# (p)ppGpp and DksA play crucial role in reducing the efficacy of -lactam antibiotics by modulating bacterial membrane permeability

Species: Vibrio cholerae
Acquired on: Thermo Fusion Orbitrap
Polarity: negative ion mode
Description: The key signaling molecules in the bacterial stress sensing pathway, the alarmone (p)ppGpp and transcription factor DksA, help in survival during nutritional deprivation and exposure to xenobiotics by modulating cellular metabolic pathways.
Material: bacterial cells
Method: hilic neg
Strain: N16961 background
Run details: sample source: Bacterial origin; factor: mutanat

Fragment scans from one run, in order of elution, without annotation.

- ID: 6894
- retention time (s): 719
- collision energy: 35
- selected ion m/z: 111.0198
m/z          Height
-------------------------
55.4739      53
56.5010      53
59.1810      52
60.6286      52
80.5757      62
87.8934      55
94.6253      65
94.8083      50
108.8475     56
111.0195     100
END

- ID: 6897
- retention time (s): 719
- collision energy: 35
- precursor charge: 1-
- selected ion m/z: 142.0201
m/z          Height
-------------------------
59.0135      100
60.0169      20
69.0641      4
128.8287     3
136.0336     4
END

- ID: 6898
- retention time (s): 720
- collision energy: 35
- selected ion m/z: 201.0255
m/z          Height
-------------------------
51.0046      15
59.0135      100
78.9496      10
79.0304      14
83.8735      12
118.0778     10
194.1928     14
END

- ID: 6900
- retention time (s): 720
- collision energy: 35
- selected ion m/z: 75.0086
m/z          Height
-------------------------
54.2826      57
54.8057      63
58.2528      59
69.9664      57
71.2860      62
72.1450      59
75.0081      100
END

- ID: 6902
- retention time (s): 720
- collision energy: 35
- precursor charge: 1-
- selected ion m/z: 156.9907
m/z          Height
-------------------------
59.0135      100
END

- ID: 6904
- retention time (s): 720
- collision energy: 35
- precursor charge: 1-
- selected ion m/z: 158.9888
m/z          Height
-------------------------
59.0135      100
60.0166      4
61.0176      5
63.0586      2
119.0645     2
END

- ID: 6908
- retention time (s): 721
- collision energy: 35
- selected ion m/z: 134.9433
m/z          Height
-------------------------
59.0134      100
64.9100      57
68.9942      58
110.8793     61
END

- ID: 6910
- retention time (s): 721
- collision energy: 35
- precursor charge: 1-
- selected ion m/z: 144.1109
m/z          Height
-------------------------
53.8309      30
61.9878      100
66.1487      32
133.6429     37
144.1100     41
END

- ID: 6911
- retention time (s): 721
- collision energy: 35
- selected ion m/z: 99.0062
m/z          Height
-------------------------
59.0133      72
60.4014      22
60.9928      100
69.5690      18
79.9140      22
90.2961      17
END

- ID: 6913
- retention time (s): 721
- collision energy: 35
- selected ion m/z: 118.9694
m/z          Height
-------------------------
59.0135      100
END

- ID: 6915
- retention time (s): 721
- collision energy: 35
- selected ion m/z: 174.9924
m/z          Height
-------------------------
52.9040      22
59.0134      100
73.0533      26
134.8790     25
141.0746     27
148.8327     25
164.0468     30
166.9882     27
END

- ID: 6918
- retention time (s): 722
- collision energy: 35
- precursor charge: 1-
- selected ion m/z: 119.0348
m/z          Height
-------------------------
59.0135      100
END

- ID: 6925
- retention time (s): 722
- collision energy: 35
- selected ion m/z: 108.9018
m/z          Height
-------------------------
51.4691      93
60.3301      100
61.4294      85
70.6590      86
75.9357      92
84.3430      82
87.1141      84
END

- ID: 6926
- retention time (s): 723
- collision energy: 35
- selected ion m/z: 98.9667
m/z          Height
-------------------------
59.0133      83
60.9928      100
80.5196      20
END

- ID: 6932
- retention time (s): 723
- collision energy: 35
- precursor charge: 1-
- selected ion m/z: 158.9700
m/z          Height
-------------------------
50.9694      1
54.0625      2
59.0135      100
60.0167      4
61.0176      5
99.9224      1
END

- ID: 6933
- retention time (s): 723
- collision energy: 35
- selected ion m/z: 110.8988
m/z          Height
-------------------------
55.8998      62
57.9019      69
58.0279      60
82.0884      82
108.1033     100
END

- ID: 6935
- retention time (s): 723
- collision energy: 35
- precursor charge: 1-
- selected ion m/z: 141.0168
m/z          Height
-------------------------
59.0135      100
END

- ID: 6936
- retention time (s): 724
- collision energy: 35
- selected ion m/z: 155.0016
m/z          Height
-------------------------
59.0135      100
76.9695      2
END

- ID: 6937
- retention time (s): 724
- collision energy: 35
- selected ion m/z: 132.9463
m/z          Height
-------------------------
59.0135      100
75.4804      17
94.4160      20
97.1991      17
98.1284      18
98.2040      18
110.5293     17
115.3635     18
116.7802     18
117.5587     17
END

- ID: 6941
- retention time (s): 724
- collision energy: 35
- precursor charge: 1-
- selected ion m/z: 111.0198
m/z          Height
-------------------------
51.0054      45
59.7845      49
81.5968      44
82.1093      43
97.2708      46
104.4825     49
111.0195     100
END

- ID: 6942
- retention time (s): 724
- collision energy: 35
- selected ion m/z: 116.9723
m/z          Height
-------------------------
54.6882      21
57.2029      18
59.0134      100
73.0289      28
76.5528      22
81.7584      21
90.3298      20
99.9252      28
101.4523     19
END

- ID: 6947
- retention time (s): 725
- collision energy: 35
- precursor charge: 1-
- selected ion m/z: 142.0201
m/z          Height
-------------------------
50.9848      4
59.0135      100
60.0168      18
80.8906      4
83.8967      4
90.9721      4
131.1133     4
132.8292     4
END

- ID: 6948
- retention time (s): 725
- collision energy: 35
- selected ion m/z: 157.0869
m/z          Height
-------------------------
59.0135      100
END

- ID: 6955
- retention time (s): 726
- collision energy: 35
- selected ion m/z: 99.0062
m/z          Height
-------------------------
55.1515      23
55.7750      25
57.2462      25
57.5426      27
57.5989      25
59.0134      90
59.5001      27
60.9926      100
68.7246      25
71.6089      25
72.6904      27
END

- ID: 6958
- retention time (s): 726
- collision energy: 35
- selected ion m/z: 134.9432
m/z          Height
-------------------------
59.0134      100
67.0818      36
70.0662      36
85.0454      37
90.0195      42
112.0785     46
114.8729     39
END

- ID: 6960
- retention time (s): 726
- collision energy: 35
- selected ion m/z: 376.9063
m/z          Height
-------------------------
57.9007      17
59.0135      100
63.0919      23
79.9460      18
81.9398      24
141.0167     41
180.0753     21
200.1702     19
258.2238     22
368.4076     20
END

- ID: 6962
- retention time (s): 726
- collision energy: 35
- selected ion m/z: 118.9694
m/z          Height
-------------------------
59.0135      100
END

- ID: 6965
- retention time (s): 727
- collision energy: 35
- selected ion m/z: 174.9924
m/z          Height
-------------------------
59.0135      100
80.2355      18
86.4429      18
87.9418      20
95.3955      17
109.1739     20
115.3536     19
132.9814     24
END

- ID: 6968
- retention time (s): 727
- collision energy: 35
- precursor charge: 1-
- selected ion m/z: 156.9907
m/z          Height
-------------------------
59.0135      100
END

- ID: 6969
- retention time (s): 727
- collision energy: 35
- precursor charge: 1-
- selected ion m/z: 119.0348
m/z          Height
-------------------------
59.0135      100
END

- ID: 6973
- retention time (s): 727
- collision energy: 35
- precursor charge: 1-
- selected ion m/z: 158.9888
m/z          Height
-------------------------
59.0135      100
60.0168      2
60.9926      2
61.0176      5
79.9744      1
END

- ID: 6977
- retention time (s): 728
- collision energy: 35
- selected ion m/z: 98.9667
m/z          Height
-------------------------
59.0133      100
59.4199      21
60.9926      89
93.3278      22
END

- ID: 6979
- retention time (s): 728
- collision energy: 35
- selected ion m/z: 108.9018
m/z          Height
-------------------------
80.1725      74
82.9642      68
86.5647      100
94.0407      77
END

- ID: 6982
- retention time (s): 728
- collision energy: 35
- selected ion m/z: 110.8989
m/z          Height
-------------------------
57.0423      100
67.9996      83
73.0361      91
88.9066      83
END

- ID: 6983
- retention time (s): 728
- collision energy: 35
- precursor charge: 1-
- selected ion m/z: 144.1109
m/z          Height
-------------------------
59.0135      69
61.9879      100
66.8882      43
71.9071      43
133.9262     44
END

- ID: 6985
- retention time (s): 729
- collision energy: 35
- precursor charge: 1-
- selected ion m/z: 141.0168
m/z          Height
-------------------------
59.0135      100
END

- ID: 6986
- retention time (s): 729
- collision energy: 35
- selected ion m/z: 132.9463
m/z          Height
-------------------------
51.7909      15
54.7101      15
59.0135      100
65.7108      15
68.6546      16
84.2903      14
97.8103      15
104.6333     16
111.7872     15
120.9381     16
121.3850     15
124.8036     18
END

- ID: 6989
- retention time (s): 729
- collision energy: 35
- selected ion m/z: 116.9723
m/z          Height
-------------------------
53.3117      32
59.0134      76
64.7310      36
73.0289      100
75.5817      33
103.1954     33
105.8378     33
107.2665     40
END

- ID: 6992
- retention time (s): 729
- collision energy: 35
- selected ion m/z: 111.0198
m/z          Height
-------------------------
55.4780      60
63.1102      60
70.4070      54
74.4380      70
78.6814      56
97.7804      60
111.0194     100
END

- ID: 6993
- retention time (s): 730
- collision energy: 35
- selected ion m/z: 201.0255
m/z          Height
-------------------------
52.1048      14
59.0135      100
62.5112      12
63.2365      13
63.6160      13
64.4483      12
68.6572      13
76.0093      15
95.7512      12
162.4148     12
END

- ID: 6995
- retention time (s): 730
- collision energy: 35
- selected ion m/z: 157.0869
m/z          Height
-------------------------
59.0135      100
END

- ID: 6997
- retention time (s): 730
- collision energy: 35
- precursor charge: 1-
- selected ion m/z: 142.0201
m/z          Height
-------------------------
59.0135      100
60.0169      18
77.9657      3
132.0163     3
END

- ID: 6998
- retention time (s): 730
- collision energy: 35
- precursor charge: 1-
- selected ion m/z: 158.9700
m/z          Height
-------------------------
59.0135      100
60.0168      3
61.0176      5
77.8860      1
126.0837     2
END

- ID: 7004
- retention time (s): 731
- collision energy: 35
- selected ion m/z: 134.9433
m/z          Height
-------------------------
59.0134      100
92.0254      48
99.9254      56
107.0355     58
END

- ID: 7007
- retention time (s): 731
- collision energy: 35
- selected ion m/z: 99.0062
m/z          Height
-------------------------
59.0134      76
60.9926      100
75.9347      24
81.9013      25
91.1099      22
END

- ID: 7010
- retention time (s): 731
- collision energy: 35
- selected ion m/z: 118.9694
m/z          Height
-------------------------
59.0135      100
END

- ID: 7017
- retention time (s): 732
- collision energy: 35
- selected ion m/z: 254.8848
m/z          Height
-------------------------
59.0135      100
106.9529     3
116.9720     3
149.9989     3
156.9905     4
175.1500     3
END

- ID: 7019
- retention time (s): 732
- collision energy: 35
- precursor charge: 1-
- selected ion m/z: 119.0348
m/z          Height
-------------------------
59.0135      100
END

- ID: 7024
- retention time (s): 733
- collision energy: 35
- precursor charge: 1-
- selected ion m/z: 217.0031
m/z          Height
-------------------------
59.0135      100
142.0076     8
174.9919     29
217.0018     10
END

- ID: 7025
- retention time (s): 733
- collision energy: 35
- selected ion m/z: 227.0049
m/z          Height
-------------------------
59.0135      100
148.9726     13
166.9832     23
END

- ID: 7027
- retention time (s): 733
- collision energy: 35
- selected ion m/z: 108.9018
m/z          Height
-------------------------
57.5118      94
62.5906      91
64.4346      100
65.2911      97
75.2999      98
77.4564      96
79.3345      92
80.5072      90
83.2064      89
88.2145      98
END

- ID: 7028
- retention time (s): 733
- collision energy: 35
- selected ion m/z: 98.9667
m/z          Height
-------------------------
59.0134      100
60.9926      73
68.0936      24
86.9213      35
END

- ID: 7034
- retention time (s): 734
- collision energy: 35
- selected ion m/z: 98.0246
m/z          Height
-------------------------
52.3182      82
57.3958      100
67.1747      100
68.3272      88
72.8038      91
76.0511      77
END

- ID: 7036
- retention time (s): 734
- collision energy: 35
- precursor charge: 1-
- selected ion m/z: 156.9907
m/z          Height
-------------------------
59.0135      100
END

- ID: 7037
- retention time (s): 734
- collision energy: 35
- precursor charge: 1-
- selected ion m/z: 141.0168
m/z          Height
-------------------------
59.0135      100
END

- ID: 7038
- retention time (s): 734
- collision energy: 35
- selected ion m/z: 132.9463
m/z          Height
-------------------------
54.2331      16
57.1744      15
59.0135      100
59.1724      15
59.9659      16
65.2410      16
65.8345      15
68.6537      18
83.1404      17
END

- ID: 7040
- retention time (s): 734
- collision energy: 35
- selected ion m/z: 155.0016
m/z          Height
-------------------------
59.0135      100
76.9695      2
END

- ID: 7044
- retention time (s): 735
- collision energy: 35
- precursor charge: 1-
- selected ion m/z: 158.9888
m/z          Height
-------------------------
50.0266      2
51.0706      1
59.0135      100
60.0167      3
61.0176      5
73.9641      2
87.0441      2
END

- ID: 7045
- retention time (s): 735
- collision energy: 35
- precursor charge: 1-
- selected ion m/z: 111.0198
m/z          Height
-------------------------
64.9414      41
66.0268      45
70.0104      42
81.0893      42
84.0103      51
85.0205      40
85.0429      49
111.0195     100
END

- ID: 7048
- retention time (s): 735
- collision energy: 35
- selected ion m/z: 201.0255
m/z          Height
-------------------------
59.0135      100
74.0988      13
102.8922     15
184.8249     14
END

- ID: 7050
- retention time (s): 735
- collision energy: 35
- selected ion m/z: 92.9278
m/z          Height
-------------------------
59.0134      87
64.0062      46
65.0140      100
84.0103      38
END

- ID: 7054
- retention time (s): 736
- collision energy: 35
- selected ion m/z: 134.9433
m/z          Height
-------------------------
59.0134      100
59.9470      65
62.0275      72
110.0458     68
126.8443     63
126.9632     58
END

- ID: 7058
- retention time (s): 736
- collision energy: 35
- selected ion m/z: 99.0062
m/z          Height
-------------------------
57.0722      23
59.0134      95
60.9928      100
68.4681      22
84.6533      21
END
